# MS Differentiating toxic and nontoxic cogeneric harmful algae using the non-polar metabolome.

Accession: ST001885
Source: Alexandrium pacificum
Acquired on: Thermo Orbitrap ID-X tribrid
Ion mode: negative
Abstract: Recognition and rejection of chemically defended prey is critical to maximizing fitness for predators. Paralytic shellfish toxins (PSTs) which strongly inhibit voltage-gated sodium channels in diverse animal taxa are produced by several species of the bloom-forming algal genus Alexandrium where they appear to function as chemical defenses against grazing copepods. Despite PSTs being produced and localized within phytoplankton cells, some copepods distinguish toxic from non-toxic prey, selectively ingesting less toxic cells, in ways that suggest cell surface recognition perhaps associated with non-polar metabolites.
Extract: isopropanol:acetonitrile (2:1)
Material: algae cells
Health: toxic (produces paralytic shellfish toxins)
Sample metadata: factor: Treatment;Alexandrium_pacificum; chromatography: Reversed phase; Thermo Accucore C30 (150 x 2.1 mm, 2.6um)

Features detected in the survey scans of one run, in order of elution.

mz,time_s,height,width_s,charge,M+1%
951.553,153,6.2e5,3,1,49
805.478,153,5.5e5,4,1,43
961.582,153,3.4e5,3,1,59
341.269,153,2.4e5,3,-,-
772.500,153,1.7e5,4,-,-
679.442,153,1.4e5,9,-,-
811.488,153,1.4e5,3,-,-
749.440,153,1.2e5,4,-,-
1075.559,153,5.3e5,4,1,65
491.411,153,3.6e5,5,1,30
655.442,153,3.1e5,4,-,-
681.458,153,3.1e5,10,1,48
684.451,153,2.7e5,4,1,38
671.391,153,2.4e5,3,-,-
1029.569,153,2.2e5,4,1,60
855.595,153,2.0e5,4,-,-
327.254,153,1.7e5,3,-,-
535.402,153,1.4e5,6,-,-
577.395,153,1.3e5,2,-,-
876.585,154,2.7e5,6,1,46
523.474,154,2.4e5,9,-,-
848.553,154,2.4e5,9,-,-
961.517,154,2.0e5,3,1,68
341.004,154,1.5e5,12,-,-
433.273,154,1.4e5,2,-,-
1265.983,154,1.3e5,8,-,-
192.989,154,1.3e5,7,-,-
878.600,154,1.2e5,4,-,-
305.023,154,1.2e5,6,-,-
387.026,154,1.2e5,7,-,-
650.464,154,6.0e5,4,1,40
521.459,154,3.1e5,8,-,-
731.474,154,3.0e5,5,1,70
949.517,154,2.8e5,3,1,68
919.546,154,2.2e5,3,-,-
480.415,154,1.8e5,11,-,-
609.400,155,2.7e5,4,-,-
613.385,155,2.4e5,3,-,-
709.432,156,6.6e5,6,1,57
963.488,156,5.1e5,4,1,54
669.437,156,2.8e5,6,1,50
1903.039,156,2.8e5,2,1,56
882.559,156,1.5e5,4,-,-
635.416,156,1.4e5,3,-,-
629.380,156,1.4e5,8,-,-
927.511,156,1.3e5,3,-,-
830.564,156,1.3e5,3,-,-
869.575,156,5.1e5,4,-,-
1087.496,156,1.6e5,2,-,-
421.369,156,1.5e5,6,-,-
697.434,156,1.5e5,4,-,-
426.404,156,1.4e5,3,-,-
774.444,156,1.2e5,6,-,-
590.427,157,3.1e5,3,-,-
367.322,157,1.6e5,10,-,-
641.380,157,2.1e5,3,-,-
477.344,157,1.9e5,3,-,-
868.562,157,1.5e5,4,-,-
655.515,157,1.2e5,8,-,-
609.509,158,6.6e5,4,-,-
459.363,158,6.3e5,2,-,-
881.509,158,5.7e5,5,1,56
593.478,158,5.7e5,3,-,-
772.477,158,5.7e5,4,1,55
767.510,158,5.7e5,4,1,43
1009.208,158,4.8e5,2,-,-
909.481,158,4.7e5,3,1,44
552.473,158,4.4e5,3,-,-
729.178,158,4.2e5,2,-,-
607.494,158,4.0e5,4,1,59
425.400,158,4.0e5,4,-,-
665.536,158,4.0e5,4,-,-
505.427,158,4.0e5,3,-,-
509.386,158,3.9e5,3,-,-
681.531,158,3.5e5,14,-,-
549.454,158,3.5e5,11,-,-
569.478,158,3.4e5,4,1,43
693.437,158,3.2e5,6,1,37
563.468,158,2.8e5,4,-,-
1112.923,158,2.8e5,5,-,-
483.443,158,2.6e5,4,-,-
529.366,158,2.6e5,5,-,-
479.375,158,2.6e5,7,-,-
653.536,158,2.5e5,4,-,-
767.450,158,2.5e5,5,-,-
381.337,158,2.3e5,4,-,-
439.391,158,2.3e5,3,-,-
667.552,158,2.2e5,6,-,-
679.552,158,2.2e5,4,-,-
547.377,158,2.1e5,6,-,-
863.528,158,2.0e5,5,-,-
525.381,158,1.9e5,10,-,-
711.542,158,1.8e5,5,-,-
828.548,158,1.7e5,4,-,-
709.562,158,1.7e5,17,-,-
705.458,158,1.6e5,14,-,-
723.578,158,1.6e5,12,-,-
707.474,158,1.6e5,10,-,-
683.547,158,1.6e5,7,-,-
626.508,158,1.6e5,3,-,-
512.405,158,1.6e5,4,-,-
509.349,158,1.5e5,4,-,-
833.626,158,1.5e5,5,-,-
582.445,158,1.4e5,4,-,-
789.492,158,1.4e5,3,-,-
771.425,158,1.3e5,17,-,-
668.519,158,1.3e5,16,-,-
653.380,158,1.3e5,6,-,-
591.499,158,1.3e5,5,-,-
673.408,158,1.3e5,5,-,-
875.520,158,1.2e5,5,-,-
687.448,158,5.5e5,10,1,56
159.975,158,5.3e5,4,-,-
353.163,158,4.8e5,3,-,-
231.932,158,4.7e5,6,-,-
475.328,158,4.6e5,4,1,26
637.504,158,4.2e5,4,1,35
377.273,158,3.8e5,2,-,-
651.520,158,3.7e5,11,1,40
723.484,158,3.6e5,2,1,48
682.490,158,3.3e5,3,-,-
679.515,158,3.2e5,3,-,-
658.472,158,3.1e5,2,-,-
897.504,158,3.1e5,3,-,-
594.395,158,3.0e5,3,-,-
667.479,158,3.0e5,8,1,54
680.474,158,2.9e5,8,-,-
537.417,158,2.7e5,4,-,-
637.447,158,2.7e5,3,-,-
695.547,158,2.6e5,4,-,-
663.520,158,2.6e5,3,-,-
737.557,158,2.5e5,4,1,43
773.440,158,2.5e5,12,-,-
293.176,158,2.3e5,5,-,-
685.490,158,2.2e5,6,1,43
843.488,158,2.1e5,4,-,-
621.509,158,2.1e5,7,-,-
739.573,158,2.1e5,5,-,-
651.382,158,2.1e5,4,-,-
807.452,158,2.0e5,6,-,-
611.525,158,2.0e5,12,-,-
762.470,158,1.9e5,4,-,-
721.562,158,1.8e5,10,-,-
463.380,158,1.8e5,2,-,-
829.524,158,1.8e5,3,-,-
685.407,158,1.7e5,9,-,-
677.536,158,1.7e5,4,-,-
799.477,158,1.7e5,3,-,-
470.394,158,1.7e5,7,-,-
160.974,158,1.6e5,10,-,-
694.490,158,1.6e5,18,-,-
968.571,158,1.6e5,6,-,-
751.573,158,1.5e5,17,-,-
605.442,158,1.5e5,6,-,-
693.567,158,1.5e5,3,-,-
765.552,158,1.4e5,8,-,-
391.001,158,1.3e5,9,-,-
159.979,158,1.3e5,10,-,-
809.615,158,1.2e5,3,-,-
561.415,158,1.2e5,3,-,-
596.424,158,1.2e5,3,-,-
656.446,158,1.1e5,7,-,-
698.521,159,4.3e5,3,1,31
656.456,159,2.8e5,3,1,43
678.495,159,2.7e5,4,-,-
844.536,159,2.5e5,6,-,-
707.547,159,2.3e5,7,-,-
631.458,159,2.2e5,4,-,-
684.505,159,2.0e5,12,-,-
688.483,159,2.0e5,3,-,-
654.495,159,1.9e5,4,-,-
367.285,159,1.8e5,7,-,-
765.589,159,1.6e5,7,-,-
621.437,159,1.6e5,6,-,-
463.310,159,1.5e5,3,-,-
677.440,159,1.5e5,5,-,-
895.554,159,7.3e5,5,1,48
755.474,159,5.1e5,5,1,58
992.522,159,2.6e5,4,1,94
583.494,159,2.6e5,9,-,-
1162.919,159,1.6e5,9,-,-
597.390,160,5.1e5,5,1,28
1185.768,160,4.2e5,3,-,-
738.516,160,2.6e5,3,-,-
1045.527,160,2.5e5,6,-,-
783.436,160,2.4e5,4,-,-
635.453,160,1.8e5,6,-,-
984.261,160,1.4e5,3,-,-
779.604,160,1.3e5,11,-,-
966.917,160,1.3e5,3,-,-
928.637,160,1.1e5,3,-,-
1689.971,160,5.1e5,3,1,147
698.485,160,4.3e5,4,1,39
1089.511,160,3.7e5,4,1,85
914.605,160,2.3e5,7,-,-
930.518,160,1.9e5,4,-,-
883.590,160,1.8e5,8,1,66
903.536,160,1.6e5,6,-,-
465.305,161,6.5e5,5,1,36
662.464,161,1.5e5,4,-,-
891.657,162,4.8e5,5,1,63
883.467,162,3.5e5,4,1,48
696.505,162,3.4e5,4,1,32
695.453,162,3.0e5,9,-,-
672.488,162,2.7e5,4,1,46
757.490,162,1.7e5,3,-,-
688.466,162,1.4e5,4,-,-
810.454,162,1.3e5,7,-,-
709.526,162,1.1e5,10,-,-
479.338,162,5.8e5,3,1,30
281.249,162,4.5e5,4,-,-
1017.471,162,2.1e5,3,-,-
838.605,162,2.1e5,3,-,-
667.552,162,1.8e5,6,-,-
643.396,162,1.6e5,4,-,-
769.466,162,1.5e5,4,-,-
929.509,162,1.2e5,4,-,-
627.401,162,1.1e5,6,-,-
613.435,162,1.1e5,3,-,-
405.299,163,3.8e5,3,-,-
652.479,163,2.0e5,4,-,-
774.574,163,2.0e5,3,1,47
903.657,163,1.9e5,3,-,-
717.435,163,1.7e5,10,-,-
576.430,163,1.7e5,3,-,-
687.463,163,1.6e5,9,-,-
917.440,163,1.3e5,2,-,-
763.609,163,1.2e5,6,-,-
437.400,163,6.4e5,6,1,46
615.405,163,4.5e5,4,1,36
1022.658,163,4.3e5,3,1,72
635.525,163,2.8e5,15,1,46
1303.670,163,2.3e5,3,1,45
605.453,163,2.3e5,4,-,-
431.299,163,2.1e5,6,-,-
382.174,163,1.8e5,4,-,-
665.406,163,1.6e5,2,-,-
665.463,163,1.5e5,12,-,-
503.390,163,1.3e5,3,-,-
696.456,163,1.3e5,8,-,-
936.606,163,1.3e5,5,-,-
654.539,163,1.1e5,4,-,-
411.348,164,7.2e5,7,1,26
719.453,164,7.1e5,9,1,41
670.472,164,6.6e5,3,1,45
637.468,164,6.3e5,3,1,44
522.381,164,5.9e5,4,1,29
865.543,164,5.6e5,3,1,50
341.269,164,5.4e5,3,-,-
609.510,164,5.0e5,18,1,45
439.416,164,3.9e5,4,1,24
913.601,164,3.9e5,8,-,-
853.478,164,3.8e5,3,1,45
577.483,164,3.7e5,7,1,41
623.393,164,3.4e5,3,-,-
369.337,164,2.9e5,3,-,-
497.458,164,2.8e5,5,1,44
905.531,164,2.7e5,3,1,48
527.397,164,2.7e5,2,-,-
1165.617,164,2.5e5,3,1,61
457.298,164,2.5e5,4,-,-
697.526,164,2.4e5,4,-,-
836.509,164,2.4e5,2,-,-
774.516,164,2.4e5,2,-,-
653.398,164,2.3e5,3,-,-
898.554,164,2.2e5,4,-,-
687.506,164,2.2e5,4,-,-
809.450,164,2.2e5,6,-,-
635.416,164,1.8e5,3,-,-
713.464,164,1.8e5,8,-,-
700.500,164,1.7e5,6,-,-
725.419,164,1.7e5,3,-,-
849.549,164,1.4e5,7,-,-
669.458,164,1.4e5,5,-,-
879.559,164,1.3e5,6,-,-
632.461,164,1.3e5,9,-,-
939.617,164,1.3e5,4,-,-
633.510,164,1.2e5,12,-,-
775.456,164,1.2e5,9,-,-
709.422,164,1.2e5,3,-,-
1018.475,164,1.2e5,4,-,-
677.572,164,1.1e5,8,-,-
339.290,164,6.7e5,3,-,-
837.548,164,5.4e5,3,1,55
507.443,164,5.2e5,5,-,-
780.521,164,4.7e5,3,1,55
1045.536,164,3.1e5,3,1,45
825.471,164,2.8e5,11,-,-
673.480,164,2.8e5,4,1,53
855.595,164,2.8e5,4,1,45
917.552,164,2.7e5,5,1,43
395.353,164,2.0e5,4,-,-
887.541,164,1.9e5,4,-,-
663.484,164,1.7e5,3,-,-
671.453,164,1.7e5,7,-,-
622.505,164,1.7e5,6,-,-
383.316,164,1.7e5,4,-,-
733.490,164,1.7e5,8,1,64
909.570,164,1.6e5,4,-,-
619.530,164,1.4e5,6,-,-
859.577,164,1.3e5,6,-,-
373.010,164,1.2e5,3,-,-
383.353,164,1.2e5,4,-,-
821.553,164,1.2e5,7,-,-
968.524,164,1.2e5,3,-,-
738.457,165,5.8e5,4,1,43
443.368,165,3.0e5,3,-,-
870.454,165,2.6e5,3,1,51
989.548,165,2.6e5,3,1,62
757.466,165,2.2e5,3,1,42
785.452,165,1.7e5,4,-,-
727.435,165,1.5e5,5,1,75
682.472,165,1.4e5,3,-,-
675.424,165,1.3e5,7,-,-
549.490,165,1.2e5,6,-,-
787.465,165,7.1e5,3,1,34
587.431,165,6.1e5,3,1,44
1744.014,165,4.5e5,3,1,84
699.423,165,4.3e5,3,1,37
1131.754,165,3.6e5,3,1,77
173.435,165,2.8e5,13,-,-
623.525,165,2.8e5,12,-,-
878.591,165,2.3e5,3,-,-
684.488,165,2.3e5,4,-,-
682.490,165,2.3e5,7,-,-
1030.809,165,2.2e5,2,-,-
637.385,165,2.0e5,4,1,62
873.504,165,1.8e5,3,1,77
759.482,165,1.8e5,3,-,-
783.506,166,6.5e5,6,1,50
815.598,166,5.7e5,3,-,-
443.273,166,3.0e5,3,-,-
701.440,166,2.5e5,4,-,-
553.474,166,1.9e5,5,-,-
710.485,166,1.8e5,6,-,-
541.164,166,1.8e5,4,-,-
1532.927,166,1.7e5,3,-,-
543.161,166,1.5e5,3,-,-
804.925,166,1.2e5,3,-,-
860.590,167,6.3e5,7,-,-
697.407,167,2.8e5,10,1,47
858.574,167,2.4e5,7,-,-
766.462,167,2.2e5,3,-,-
835.467,167,1.6e5,5,1,74
682.526,167,5.0e5,6,1,38
1768.016,167,4.4e5,4,1,120
857.506,167,2.3e5,4,-,-
735.436,167,1.7e5,4,-,-
991.519,167,1.6e5,4,-,-
923.447,167,1.3e5,4,-,-
835.525,168,5.9e5,4,1,44
457.402,168,2.1e5,3,-,-
1162.919,168,1.1e5,6,-,-
480.370,168,3.7e5,4,1,33
861.593,168,3.4e5,6,1,33
1069.536,168,1.9e5,5,1,64
1013.548,168,1.9e5,3,-,-
877.588,169,6.1e5,7,-,-
656.466,169,3.6e5,4,1,39
561.416,169,3.5e5,4,1,55
639.484,169,2.6e5,4,1,55
615.447,169,1.6e5,4,-,-
624.529,169,1.2e5,19,-,-
451.380,169,6.8e5,4,-,-
780.473,169,5.8e5,4,1,59
833.509,169,5.4e5,3,1,52
541.412,169,3.8e5,4,1,27
734.483,169,3.6e5,3,-,-
637.432,169,3.3e5,5,1,45
837.483,169,2.7e5,4,1,58
649.468,169,2.6e5,3,1,46
299.099,169,2.2e5,4,-,-
702.480,169,1.9e5,3,-,-
565.519,169,1.7e5,5,-,-
714.466,169,1.1e5,9,-,-
683.474,170,5.3e5,6,1,44
667.421,170,2.4e5,4,-,-
1771.030,170,2.3e5,6,-,-
563.504,170,1.9e5,14,-,-
789.494,170,1.6e5,7,-,-
451.416,170,1.3e5,3,-,-
778.457,170,1.2e5,3,-,-
620.489,170,1.2e5,3,-,-
595.530,170,1.1e5,3,-,-
715.418,170,4.2e5,4,1,45
862.548,170,4.1e5,3,1,52
881.575,170,2.8e5,10,1,58
679.413,170,2.3e5,4,1,53
744.454,170,2.0e5,3,1,40
509.459,170,2.0e5,17,-,-
967.666,170,1.9e5,6,1,75
727.500,170,1.5e5,5,-,-
711.505,170,1.2e5,6,-,-
634.468,171,6.9e5,5,1,49
617.421,171,5.2e5,4,1,47
756.527,171,4.9e5,4,1,32
727.454,171,3.5e5,5,1,46
868.486,171,2.0e5,4,-,-
650.464,171,1.7e5,3,-,-
824.515,171,1.3e5,8,-,-
